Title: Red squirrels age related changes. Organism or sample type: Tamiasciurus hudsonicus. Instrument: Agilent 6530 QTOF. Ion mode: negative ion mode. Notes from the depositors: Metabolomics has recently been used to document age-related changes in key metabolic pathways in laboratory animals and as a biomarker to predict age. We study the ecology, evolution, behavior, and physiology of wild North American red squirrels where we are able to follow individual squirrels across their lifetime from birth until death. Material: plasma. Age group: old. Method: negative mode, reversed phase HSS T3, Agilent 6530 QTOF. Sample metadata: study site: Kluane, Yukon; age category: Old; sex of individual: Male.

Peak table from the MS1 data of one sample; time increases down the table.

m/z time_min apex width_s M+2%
160.842 0.50 8.6e3 4 -
162.839 0.50 7.9e3 4 -
148.948 0.51 6.3e3 3 44
146.927 0.51 4.3e3 3 -
114.989 0.51 3.1e3 6 -
172.831 0.51 3.0e3 2 -
164.836 0.51 2.7e3 4 -
168.836 0.51 2.5e3 2 -
194.924 0.51 1.9e3 3 -
174.828 0.51 1.6e3 2 -
288.935 0.51 1.6e3 3 -
192.929 0.51 5.2e3 3 -
272.959 0.51 4.8e3 3 -
170.832 0.51 3.8e3 3 -
216.936 0.51 2.3e3 3 -
274.956 0.51 1.5e3 2 -
242.943 0.52 2.5e3 4 -
104.955 0.52 1.9e3 3 -
145.098 0.52 1.8e3 3 -
131.081 0.52 1.7e3 6 -
398.890 0.52 1.7e3 4 -
294.953 0.53 9.8e3 2 -
430.928 0.53 6.7e3 3 18
498.915 0.53 6.4e3 2 -
566.902 0.53 6.3e3 2 -
396.891 0.53 5.2e3 2 -
634.891 0.53 4.9e3 2 -
702.878 0.53 4.6e3 2 -
213.085 0.53 3.5e3 4 -
328.904 0.53 3.1e3 3 -
199.069 0.53 3.1e3 5 -
464.878 0.53 2.7e3 2 -
514.892 0.53 2.6e3 2 -
582.879 0.53 2.6e3 3 -
378.916 0.53 2.6e3 2 -
532.864 0.53 2.2e3 2 -
600.853 0.53 2.1e3 2 -
281.071 0.53 1.8e3 4 -
267.057 0.53 1.7e3 3 -
668.839 0.53 1.4e3 2 -
621.010 0.54 3.6e3 3 -
485.035 0.54 3.3e3 3 -
403.031 0.54 3.1e3 3 -
553.022 0.54 3.0e3 3 -
417.048 0.54 2.9e3 3 -
335.045 0.54 2.6e3 3 -
630.885 0.54 2.2e3 3 -
718.856 0.54 1.9e3 2 -
426.922 0.54 1.6e3 2 -
970.818 0.55 7.9e3 2 -
759.369 0.55 5.9e3 2 -
827.357 0.55 5.7e3 2 -
793.362 0.55 5.6e3 2 -
698.871 0.55 5.5e3 2 -
895.345 0.55 5.3e3 2 -
997.322 0.55 4.9e3 2 -
606.994 0.55 4.2e3 3 -
725.374 0.55 4.1e3 2 -
674.980 0.55 4.1e3 3 -
688.998 0.55 4.0e3 3 -
742.967 0.55 3.6e3 2 -
539.006 0.55 3.3e3 3 -
824.968 0.55 2.6e3 3 -
691.382 0.55 2.2e3 2 -
767.872 0.55 2.2e3 2 -
400.909 0.56 9.0e3 3 -
332.922 0.56 7.9e3 3 -
944.820 0.56 7.5e3 2 -
861.348 0.56 6.1e3 2 -
264.934 0.56 4.5e3 3 -
869.337 0.56 3.2e3 2 -
767.358 0.56 3.1e3 2 -
937.325 0.56 3.1e3 2 -
903.332 0.56 3.1e3 2 -
801.349 0.56 2.6e3 2 -
422.836 0.57 9.4e3 2 -
172.941 0.57 4.9e3 2 -
290.855 0.58 9.4e3 2 -
472.763 0.58 8.6e3 2 -
414.804 0.58 7.8e3 2 -
160.915 0.58 7.8e3 2 -
530.721 0.58 6.6e3 2 -
412.807 0.58 5.8e3 2 -
532.719 0.58 5.6e3 2 -
470.765 0.58 5.3e3 2 -
474.761 0.58 5.0e3 2 -
416.802 0.58 4.1e3 2 -
304.833 0.58 2.8e3 2 -
430.779 0.58 2.0e3 2 -
462.734 0.59 7.4e3 2 -
404.775 0.59 7.0e3 2 -
334.791 0.59 6.8e3 2 -
348.814 0.59 6.4e3 2 -
96.922 0.59 5.8e3 2 -
222.049 0.59 4.9e3 3 -
406.772 0.59 4.0e3 2 -
402.778 0.59 3.8e3 2 -
648.632 0.59 3.8e3 2 -
460.737 0.59 3.2e3 2 -
208.844 0.60 8.8e3 2 -
338.785 0.60 7.2e3 2 -
580.648 0.60 6.5e3 2 -
848.502 0.61 1.4e3 2 -
728.624 0.62 2.1e3 3 -
108.864 0.63 1.7e3 4 -
110.861 0.63 1.6e3 4 -
955.972 0.66 9.8e3 9 38
437.045 0.66 8.4e3 4 -
231.049 0.66 4.1e3 4 -
354.046 0.66 3.7e3 4 -
247.052 0.66 1.9e3 4 -
412.005 0.66 1.7e3 3 -
59.016 0.66 1.5e3 3 -
115.004 0.68 8.5e3 3 -
289.067 0.68 7.6e3 3 -
258.060 0.68 7.3e3 3 -
160.842 0.68 6.8e3 11 -
493.003 0.68 5.6e3 4 -
161.044 0.68 4.7e3 4 -
291.066 0.68 4.2e3 5 -
214.067 0.68 4.1e3 3 -
132.032 0.68 4.1e3 4 -
155.010 0.68 3.7e3 5 -
203.101 0.68 2.7e3 4 -
381.101 0.68 2.4e3 3 -
439.045 0.68 2.2e3 3 -
159.077 0.68 2.1e3 4 -
117.020 0.68 2.1e3 4 -
259.049 0.68 2.1e3 4 -
355.083 0.68 2.0e3 5 -
463.910 0.68 2.0e3 3 -
173.010 0.68 1.9e3 3 -
71.015 0.68 1.7e3 3 -
393.110 0.68 1.5e3 5 -
186.046 0.68 1.5e3 3 -
110.976 0.68 1.4e3 3 -
387.110 0.68 1.4e3 3 -
173.092 0.69 9.6e3 4 -
343.998 0.69 9.5e3 4 75
243.059 0.69 7.9e3 5 -
251.011 0.69 7.9e3 3 -
533.172 0.69 7.8e3 4 -
539.139 0.69 7.3e3 4 -
383.119 0.69 7.2e3 3 -
126.020 0.69 6.7e3 5 -
324.093 0.69 5.4e3 4 -
425.085 0.69 5.2e3 4 -
401.960 0.69 5.2e3 4 -
201.038 0.69 5.2e3 3 -
161.009 0.69 5.0e3 3 -
412.144 0.69 4.6e3 3 -
285.082 0.69 4.5e3 3 -
315.089 0.69 4.3e3 2 -
265.058 0.69 4.3e3 3 -
236.076 0.69 3.6e3 3 -
177.040 0.69 3.6e3 2 -
447.067 0.69 3.2e3 4 -
461.913 0.69 3.2e3 4 -
131.043 0.69 3.0e3 8 -
597.095 0.69 3.0e3 4 -
103.005 0.69 2.7e3 5 -
287.044 0.69 2.7e3 4 -
459.918 0.69 2.6e3 4 -
405.955 0.69 2.3e3 4 -
519.873 0.69 2.1e3 4 -
599.095 0.69 2.1e3 3 -
254.049 0.69 2.0e3 3 -
386.037 0.69 2.0e3 9 -
438.045 0.69 1.6e3 3 -
517.874 0.69 1.5e3 4 -
146.078 0.70 9.6e3 3 -
160.061 0.70 4.8e3 4 -
404.104 0.70 3.4e3 3 -
316.091 0.70 2.1e3 4 -
176.055 0.70 2.0e3 3 -
366.925 0.70 1.9e3 4 -
210.842 0.71 8.5e3 5 -
266.803 0.71 8.3e3 5 -
276.034 0.71 6.7e3 5 -
260.979 0.71 4.2e3 3 -
127.040 0.71 3.6e3 6 -
272.795 0.71 3.3e3 5 -
220.013 0.71 2.8e3 3 -
204.922 0.71 2.7e3 4 -
324.762 0.71 2.7e3 6 -
96.922 0.71 2.7e3 6 -
982.994 0.71 2.4e3 9 -
164.836 0.71 2.3e3 11 -
122.985 0.71 1.8e3 3 -
442.676 0.71 1.7e3 5 -
203.996 0.71 1.7e3 3 -
286.772 0.71 1.4e3 4 -
146.965 0.71 9.6e3 4 -
270.798 0.71 8.8e3 5 -
435.124 0.71 8.7e3 4 -
140.996 0.71 7.4e3 3 -
208.845 0.71 7.3e3 5 -
204.971 0.71 6.5e3 3 -
116.071 0.71 5.5e3 9 -
116.032 0.71 5.5e3 3 -
202.925 0.71 4.5e3 3 -
328.756 0.71 4.4e3 5 -
342.872 0.71 4.1e3 3 -
340.874 0.71 3.3e3 3 -
288.119 0.71 3.2e3 4 -
142.994 0.71 3.0e3 3 -
982.987 0.71 2.5e3 5 -
187.055 0.71 2.5e3 3 -
400.829 0.71 2.1e3 3 -
260.884 0.71 2.1e3 3 -
444.674 0.71 1.9e3 6 -
398.832 0.71 1.8e3 3 -
458.786 0.71 1.5e3 3 -
320.840 0.71 1.5e3 7 -
115.999 0.72 9.8e3 3 -
282.915 0.72 6.1e3 3 -
314.075 0.72 4.9e3 3 -
284.912 0.72 4.0e3 2 -
262.885 0.72 2.4e3 2 -
193.815 0.72 2.4e3 7 -
197.019 0.72 2.0e3 7 -
402.111 0.72 1.4e3 5 -
174.040 0.73 7.9e3 4 -
307.057 0.73 1.9e3 4 -
310.101 0.73 1.8e3 5 -
446.671 0.73 1.4e3 5 -
381.016 0.74 2.2e3 3 -
328.918 0.75 7.0e3 3 -
330.915 0.75 4.8e3 4 -
111.009 0.75 4.7e3 3 -
272.956 0.75 4.2e3 4 -
427.012 0.75 3.9e3 3 -
388.873 0.75 3.1e3 3 -
386.878 0.75 3.1e3 4 -
209.028 0.75 3.0e3 7 -
448.992 0.75 2.4e3 3 -
388.099 0.75 2.0e3 6 -
213.001 0.75 1.6e3 6 -
332.945 0.76 2.0e3 4 -
310.969 0.76 2.6e3 4 -
212.872 0.76 1.6e3 4 -
154.918 0.77 3.7e3 6 -
151.006 0.77 2.7e3 5 -
286.928 0.77 2.3e3 9 -
234.860 0.77 2.0e3 6 -
260.024 0.78 2.8e3 4 -
160.060 0.78 2.3e3 8 -
164.950 0.78 2.2e3 3 -
226.968 0.78 1.9e3 4 -
160.960 0.78 1.6e3 4 -
333.042 0.78 1.6e3 3 -
205.839 0.79 1.8e3 4 -
112.986 0.80 5.9e3 6 -
190.973 0.80 4.0e3 3 -
155.002 0.80 2.0e3 4 -
102.958 0.80 2.0e3 3 -
207.836 0.80 1.9e3 3 -
202.926 0.80 1.8e3 4 -
283.064 0.80 1.8e3 4 -
206.004 0.80 1.6e3 4 -
148.043 0.81 4.4e3 4 -
96.961 0.81 3.8e3 7 -
171.006 0.81 2.2e3 4 -
166.017 0.81 2.5e3 5 -
132.868 0.81 2.1e3 9 -
157.016 0.82 6.3e3 3 -
115.004 0.82 6.1e3 4 -
213.889 0.82 5.4e3 3 -
206.945 0.82 3.2e3 3 -
134.866 0.82 2.1e3 4 -
264.902 0.82 1.5e3 4 -
201.989 0.82 1.5e3 3 -
199.023 0.83 5.8e3 4 -
204.944 0.83 4.7e3 3 -
245.028 0.83 2.1e3 2 -
140.998 0.83 1.6e3 7 -
316.954 0.84 2.7e3 3 -
318.955 0.84 2.6e3 5 -
266.929 0.84 2.3e3 2 -
137.035 0.85 6.8e3 6 -
260.994 0.85 4.0e3 3 -
202.041 0.86 7.9e3 3 -
371.010 0.86 3.7e3 3 -
257.026 0.86 3.2e3 3 -
425.065 0.86 2.5e3 2 -
271.094 0.86 1.8e3 3 -
118.998 0.88 4.9e3 3 -
96.925 0.88 2.9e3 3 -
298.008 0.91 4.3e3 3 -
149.042 0.91 1.6e3 8 -
296.041 0.91 4.5e3 3 -
173.992 0.91 2.3e3 3 -
351.057 0.91 2.1e3 2 -
101.025 0.92 8.8e3 4 -
116.034 0.92 4.5e3 7 -
374.118 0.92 1.9e3 3 -
148.980 0.93 9.5e3 12 -
257.028 0.93 6.7e3 4 -
202.973 0.93 3.1e3 3 -
213.889 0.93 1.7e3 4 -
335.107 0.94 2.7e3 4 -
158.046 0.94 2.6e3 5 -
320.992 0.94 1.6e3 4 -
227.066 0.94 1.6e3 5 -
280.047 0.95 3.0e3 4 -
283.055 0.95 2.4e3 5 -
371.015 0.95 1.6e3 12 -
177.040 0.95 1.4e3 4 -
306.057 0.95 1.4e3 9 -
119.036 0.96 7.7e3 6 -
292.082 0.96 4.4e3 8 -
87.009 0.96 2.5e3 7 -
61.989 0.96 1.9e3 6 -
207.050 0.96 1.8e3 23 -
270.092 0.96 6.6e3 9 -
127.037 0.96 3.8e3 9 -
269.024 0.96 2.9e3 13 -
238.034 0.96 2.8e3 6 -
350.041 0.96 2.1e3 11 -
251.075 0.96 1.6e3 10 -
185.011 0.96 1.6e3 6 -
138.031 0.96 1.5e3 4 -
175.026 0.97 8.6e3 6 -
333.093 0.97 7.6e3 10 -
163.061 0.97 7.0e3 5 -
404.098 0.97 3.0e3 4 -
159.030 0.97 2.7e3 9 -
383.119 0.97 2.1e3 6 -
314.069 0.97 1.6e3 3 -
152.028 0.97 1.4e3 7 -
296.090 0.98 7.2e3 5 -
298.086 0.98 2.6e3 4 -
181.060 0.98 1.9e3 7 -
350.143 0.98 1.5e3 5 -
180.063 0.99 8.9e3 7 -
174.041 0.99 5.6e3 5 -
146.047 0.99 3.4e3 4 -
231.966 0.99 3.2e3 3 -
323.008 0.99 2.3e3 7 -
247.038 0.99 2.1e3 5 -
425.063 0.99 1.5e3 4 -
230.995 1.00 5.6e3 5 -
190.048 1.00 4.1e3 2 -
148.042 1.00 3.7e3 8 -
444.997 1.00 3.7e3 9 -
71.015 1.00 2.6e3 5 -
232.979 1.00 1.9e3 5 -
225.061 1.01 9.1e3 15 -
160.062 1.01 5.0e3 11 -
227.018 1.01 4.7e3 4 -
288.954 1.01 1.6e3 3 -
193.018 1.01 1.5e3 3 -
335.052 1.01 5.7e3 4 -
224.981 1.01 3.6e3 5 -
286.970 1.01 2.9e3 5 -
280.043 1.01 2.9e3 10 -
264.990 1.01 2.7e3 5 -
377.042 1.01 2.5e3 3 -
278.125 1.01 1.4e3 5 -
359.058 1.02 2.2e3 7 -
118.998 1.03 2.7e3 2 -
133.050 1.04 9.8e3 8 -
113.022 1.04 3.0e3 18 -
381.035 1.04 2.7e3 9 -
325.023 1.04 2.4e3 8 -
303.039 1.05 8.6e3 4 -
259.001 1.05 4.2e3 8 -
270.962 1.05 3.6e3 5 -
111.010 1.05 3.0e3 6 -
260.992 1.05 1.7e3 5 -
248.980 1.06 5.2e3 5 -
310.969 1.06 3.7e3 5 -
250.973 1.06 2.6e3 3 -
405.030 1.06 2.2e3 5 -
130.051 1.06 1.4e3 8 -
213.889 1.07 3.6e3 15 -
160.842 1.07 3.2e3 17 -
162.839 1.07 3.0e3 18 -
157.012 1.08 9.6e3 15 -
215.886 1.08 2.4e3 17 -
305.018 1.08 2.1e3 6 -
171.009 1.10 6.8e3 4 -
169.046 1.10 3.8e3 4 -
247.043 1.11 2.5e3 6 -
118.942 1.11 1.5e3 4 -
238.032 1.11 3.2e3 8 -
216.909 1.13 1.5e3 22 -
158.082 1.14 7.0e3 15 -
131.036 1.15 1.6e3 10 -
199.804 1.16 2.9e3 10 -
258.950 1.16 1.8e3 6 -
174.977 1.16 8.4e3 5 -
197.807 1.16 5.6e3 11 -
229.032 1.16 5.2e3 5 -
236.968 1.17 6.0e3 5 -
195.810 1.17 4.8e3 11 -
279.858 1.17 3.4e3 6 -
277.860 1.17 3.2e3 6 -
306.057 1.17 1.5e3 4 -
268.048 1.19 5.7e3 5 -
